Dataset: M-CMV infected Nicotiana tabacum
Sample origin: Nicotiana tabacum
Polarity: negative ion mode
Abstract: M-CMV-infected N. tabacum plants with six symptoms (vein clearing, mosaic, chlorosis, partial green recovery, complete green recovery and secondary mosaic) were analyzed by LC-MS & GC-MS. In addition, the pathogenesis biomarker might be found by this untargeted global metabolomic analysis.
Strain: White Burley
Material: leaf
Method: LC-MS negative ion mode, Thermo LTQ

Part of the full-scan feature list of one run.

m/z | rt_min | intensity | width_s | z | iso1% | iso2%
383.0 | 0.80 | 1.6e3 | 4 | - | - | -
349.2 | 0.80 | 1.4e3 | 6 | - | - | -
566.4 | 0.80 | 6.3e2 | 4 | - | - | -
497.9 | 0.80 | 5.8e2 | 4 | - | - | -
464.1 | 0.81 | 1.1e3 | 4 | - | - | -
543.0 | 0.81 | 1.1e3 | 4 | - | - | -
420.0 | 0.81 | 1.1e3 | 4 | - | - | -
465.0 | 0.81 | 9.2e2 | 4 | - | - | -
598.7 | 0.81 | 8.0e2 | 2 | - | - | -
473.5 | 0.81 | 7.9e2 | 3 | - | - | -
543.9 | 0.81 | 7.5e2 | 5 | - | - | -
638.0 | 0.81 | 6.7e2 | 2 | - | - | -
759.2 | 0.82 | 4.3e3 | 2 | 1 | 20 | -
478.9 | 0.82 | 3.9e3 | 3 | 1 | 28 | -
422.0 | 0.82 | 2.7e3 | 4 | - | - | -
745.2 | 0.82 | 2.0e3 | 3 | 1 | 26 | -
480.9 | 0.82 | 2.0e3 | 4 | - | - | -
559.0 | 0.82 | 2.0e3 | 2 | - | - | -
418.9 | 0.82 | 2.0e3 | 4 | - | - | -
477.1 | 0.82 | 1.9e3 | 2 | - | - | -
520.9 | 0.82 | 1.6e3 | 2 | - | - | -
409.1 | 0.82 | 1.4e3 | 2 | - | - | -
503.1 | 0.82 | 1.3e3 | 4 | - | - | -
510.3 | 0.82 | 1.2e3 | 1 | - | - | -
482.0 | 0.82 | 1.2e3 | 2 | - | - | -
805.0 | 0.82 | 1.1e3 | 3 | - | - | -
501.0 | 0.82 | 1.1e3 | 4 | - | - | -
530.2 | 0.82 | 9.6e2 | 6 | - | - | -
561.0 | 0.82 | 9.4e2 | 3 | - | - | -
311.2 | 0.82 | 9.3e2 | 2 | - | - | -
511.3 | 0.82 | 8.9e2 | 2 | - | - | -
578.6 | 0.82 | 8.2e2 | 3 | - | - | -
527.5 | 0.82 | 8.1e2 | 4 | - | - | -
801.6 | 0.82 | 7.8e2 | 3 | - | - | -
466.0 | 0.82 | 7.6e2 | 2 | - | - | -
643.3 | 0.82 | 7.0e2 | 4 | - | - | -
581.0 | 0.82 | 6.3e2 | 2 | - | - | -
595.2 | 0.82 | 6.2e2 | 2 | - | - | -
623.1 | 0.82 | 5.9e2 | 3 | - | - | -
537.2 | 0.82 | 5.9e2 | 2 | - | - | -
743.2 | 0.83 | 4.0e3 | 3 | 1 | 60 | -
421.0 | 0.83 | 2.5e3 | 3 | - | - | -
496.8 | 0.83 | 2.0e3 | 3 | - | - | -
234.1 | 0.83 | 1.1e3 | 5 | - | - | -
420.3 | 0.83 | 9.8e2 | 2 | - | - | -
487.2 | 0.83 | 9.6e2 | 3 | - | - | -
788.6 | 0.83 | 7.8e2 | 3 | - | - | -
248.3 | 0.83 | 7.1e2 | 2 | - | - | -
727.3 | 0.83 | 7.1e2 | 3 | 1 | 72 | -
793.5 | 0.83 | 6.1e2 | 3 | - | - | -
751.0 | 0.83 | 5.7e2 | 4 | - | - | -
130.1 | 0.84 | 2.9e3 | 3 | - | - | -
493.0 | 0.84 | 7.7e2 | 2 | - | - | -
446.8 | 0.84 | 6.5e2 | 2 | - | - | -
603.8 | 0.84 | 6.5e2 | 2 | 1 | 63 | -
391.2 | 0.84 | 5.8e2 | 3 | - | - | -
278.1 | 0.85 | 1.5e3 | 3 | - | - | -
322.1 | 0.85 | 9.3e2 | 3 | - | - | -
356.2 | 0.85 | 6.3e2 | 1 | - | - | -
306.0 | 0.86 | 5.8e2 | 5 | - | - | -
334.1 | 0.86 | 5.7e2 | 7 | - | - | -
311.0 | 0.87 | 4.5e3 | 2 | - | - | -
248.0 | 0.87 | 8.1e2 | 3 | - | - | -
296.1 | 0.87 | 7.0e2 | 4 | - | - | -
98.2 | 0.88 | 4.6e3 | 9 | - | - | -
236.2 | 0.88 | 2.3e3 | 2 | - | - | -
309.2 | 0.88 | 1.4e3 | 5 | - | - | -
204.1 | 0.88 | 1.3e3 | 4 | - | - | -
332.9 | 0.88 | 1.2e3 | 3 | - | - | -
309.1 | 0.89 | 1.5e3 | 5 | - | - | -
300.6 | 0.89 | 9.1e2 | 5 | - | - | -
288.2 | 0.89 | 7.9e2 | 3 | - | - | -
303.9 | 0.89 | 3.9e3 | 2 | 1 | 16 | -
264.9 | 0.90 | 3.1e3 | 2 | - | - | -
250.8 | 0.90 | 2.0e3 | 7 | - | - | -
322.7 | 0.90 | 7.1e2 | 4 | - | - | -
310.5 | 0.91 | 1.9e3 | 7 | - | - | -
252.0 | 0.92 | 1.2e3 | 6 | - | - | -
236.7 | 0.93 | 3.9e3 | 10 | - | - | -
312.1 | 0.93 | 7.0e2 | 3 | - | - | -
234.1 | 0.94 | 1.5e3 | 3 | - | - | -
350.3 | 0.94 | 7.2e2 | 3 | - | - | -
375.0 | 0.94 | 6.4e2 | 3 | - | - | -
351.2 | 0.94 | 6.1e2 | 3 | - | - | -
359.2 | 0.95 | 1.1e3 | 4 | - | - | -
282.6 | 0.96 | 1.4e3 | 9 | - | - | -
382.1 | 0.97 | 6.7e2 | 4 | - | - | -
206.3 | 0.98 | 7.4e2 | 4 | - | - | -
315.0 | 0.99 | 6.4e2 | 7 | - | - | -
311.3 | 1.00 | 8.7e2 | 4 | - | - | -
322.7 | 1.00 | 1.4e3 | 2 | 1 | 12 | -
266.8 | 1.00 | 1.3e3 | 3 | - | - | -
222.1 | 1.01 | 4.9e3 | 12 | - | - | -
327.1 | 1.01 | 2.5e3 | 2 | 1 | 14 | -
243.1 | 1.02 | 1.1e3 | 3 | 1 | 29 | -
503.2 | 1.02 | 8.5e2 | 4 | - | - | -
393.1 | 1.03 | 4.5e3 | 4 | 1 | 36 | -
305.1 | 1.03 | 1.2e3 | 2 | 1 | 32 | -
287.0 | 1.03 | 1.2e3 | 3 | - | - | -
319.7 | 1.03 | 7.0e2 | 4 | - | - | -
392.1 | 1.04 | 1.3e3 | 4 | - | - | -
342.2 | 1.04 | 9.5e2 | 4 | - | - | -
111.2 | 1.05 | 2.1e3 | 4 | - | - | -
370.6 | 1.05 | 1.3e3 | 3 | - | - | -
310.9 | 1.05 | 1.2e3 | 3 | - | - | -
293.0 | 1.05 | 7.5e2 | 3 | - | - | -
172.1 | 1.05 | 3.5e3 | 3 | - | - | -
271.0 | 1.05 | 1.7e3 | 3 | 1 | 24 | -
371.1 | 1.05 | 1.0e3 | 4 | - | - | -
204.1 | 1.06 | 1.1e3 | 2 | - | - | -
358.1 | 1.06 | 7.6e2 | 4 | - | - | -
461.2 | 1.06 | 6.8e2 | 4 | - | - | -
302.9 | 1.07 | 4.4e3 | 2 | - | - | -
331.0 | 1.07 | 4.3e3 | 2 | 1 | 14 | 11
402.3 | 1.07 | 3.6e3 | 2 | - | - | -
493.2 | 1.07 | 3.2e3 | 1 | 1 | 21 | -
359.1 | 1.07 | 3.1e3 | 2 | 1 | 23 | 21
338.1 | 1.07 | 2.1e3 | 2 | - | - | -
417.1 | 1.07 | 2.0e3 | 3 | 1 | 30 | -
235.1 | 1.07 | 1.9e3 | 2 | - | - | -
477.3 | 1.07 | 1.8e3 | 1 | - | - | -
403.1 | 1.07 | 1.8e3 | 3 | - | - | -
459.2 | 1.07 | 1.6e3 | 2 | - | - | -
206.0 | 1.07 | 1.4e3 | 3 | - | - | -
404.1 | 1.07 | 1.4e3 | 3 | - | - | -
269.9 | 1.07 | 1.3e3 | 2 | - | - | -
551.2 | 1.07 | 1.1e3 | 2 | 1 | 46 | -
567.1 | 1.07 | 1.1e3 | 2 | - | - | -
358.2 | 1.07 | 9.7e2 | 5 | - | - | -
447.2 | 1.07 | 9.5e2 | 2 | - | - | -
479.2 | 1.07 | 9.2e2 | 2 | - | - | -
196.3 | 1.07 | 8.8e2 | 4 | - | - | -
325.1 | 1.07 | 8.3e2 | 4 | - | - | -
685.4 | 1.07 | 7.9e2 | 3 | 1 | 35 | -
313.9 | 1.07 | 6.7e2 | 4 | - | - | -
701.2 | 1.07 | 6.6e2 | 2 | 1 | 43 | -
402.5 | 1.08 | 3.0e3 | 3 | - | - | -
202.0 | 1.08 | 1.9e3 | 2 | - | - | -
368.6 | 1.08 | 1.3e3 | 3 | - | - | -
326.4 | 1.08 | 1.1e3 | 5 | - | - | -
405.1 | 1.08 | 1.0e3 | 4 | - | - | -
401.1 | 1.08 | 1.0e3 | 3 | - | - | -
295.1 | 1.08 | 1.0e3 | 3 | - | - | -
397.1 | 1.08 | 8.6e2 | 2 | - | - | -
308.0 | 1.08 | 7.4e2 | 4 | - | - | -
244.9 | 1.09 | 1.8e3 | 2 | - | - | -
281.2 | 1.09 | 6.4e2 | 4 | - | - | -
314.7 | 1.10 | 7.2e2 | 8 | - | - | -
373.2 | 1.10 | 4.1e3 | 2 | 1 | 24 | 9
439.1 | 1.10 | 7.2e2 | 3 | 1 | 36 | -
296.4 | 1.10 | 6.6e2 | 7 | - | - | -
246.9 | 1.11 | 1.7e3 | 3 | - | - | -
297.2 | 1.11 | 1.6e3 | 5 | - | - | -
503.2 | 1.14 | 2.2e3 | 2 | - | - | -
259.1 | 1.14 | 6.5e2 | 5 | - | - | -
310.9 | 1.14 | 6.3e2 | 8 | - | - | -
217.0 | 1.15 | 1.9e3 | 2 | - | - | -
257.2 | 1.15 | 5.9e2 | 5 | - | - | -
234.3 | 1.15 | 6.2e2 | 12 | - | - | -
267.1 | 1.16 | 4.1e3 | 4 | - | - | -
100.1 | 1.16 | 3.6e3 | 10 | - | - | -
330.1 | 1.16 | 2.4e3 | 3 | - | - | -
405.1 | 1.16 | 2.3e3 | 2 | 1 | 23 | -
365.1 | 1.16 | 2.2e3 | 5 | 1 | 21 | 25
359.1 | 1.16 | 2.2e3 | 2 | - | - | -
313.0 | 1.16 | 2.1e3 | 2 | 1 | 27 | -
216.1 | 1.16 | 1.5e3 | 3 | - | - | -
331.1 | 1.16 | 1.3e3 | 2 | - | - | -
156.2 | 1.16 | 9.3e2 | 6 | - | - | -
357.1 | 1.16 | 6.8e2 | 2 | - | - | -
404.2 | 1.16 | 6.5e2 | 3 | - | - | -
278.8 | 1.17 | 2.5e3 | 8 | - | - | -
173.1 | 1.17 | 2.4e3 | 2 | - | - | -
188.1 | 1.17 | 1.9e3 | 2 | - | - | -
111.0 | 1.17 | 1.7e3 | 4 | - | - | -
303.1 | 1.17 | 1.1e3 | 2 | - | - | -
258.0 | 1.17 | 1.0e3 | 3 | - | - | -
514.0 | 1.18 | 3.0e3 | 3 | 1 | 24 | -
437.0 | 1.18 | 2.9e3 | 1 | 1 | 28 | 14
280.9 | 1.18 | 2.6e3 | 2 | - | - | -
302.0 | 1.18 | 2.4e3 | 1 | - | - | -
295.0 | 1.18 | 1.8e3 | 2 | - | - | -
317.8 | 1.18 | 1.7e3 | 3 | - | - | -
445.2 | 1.18 | 1.5e3 | 2 | 1 | 48 | -
246.2 | 1.18 | 1.4e3 | 3 | - | - | -
317.2 | 1.18 | 1.2e3 | 4 | - | - | -
279.8 | 1.18 | 9.9e2 | 7 | - | - | -
274.0 | 1.18 | 8.5e2 | 2 | - | - | -
479.2 | 1.18 | 8.4e2 | 2 | - | - | -
240.0 | 1.18 | 7.6e2 | 5 | - | - | -
398.0 | 1.18 | 7.3e2 | 2 | - | - | -
237.9 | 1.18 | 7.0e2 | 5 | - | - | -
325.0 | 1.18 | 6.6e2 | 4 | - | - | -
504.2 | 1.18 | 6.5e2 | 2 | - | - | -
260.2 | 1.18 | 6.5e2 | 6 | - | - | -
391.2 | 1.18 | 6.0e2 | 2 | - | - | -
358.1 | 1.19 | 1.3e3 | 2 | - | - | -
278.2 | 1.19 | 1.1e3 | 3 | - | - | -
394.4 | 1.19 | 7.0e2 | 4 | - | - | -
326.5 | 1.19 | 9.9e2 | 4 | - | - | -
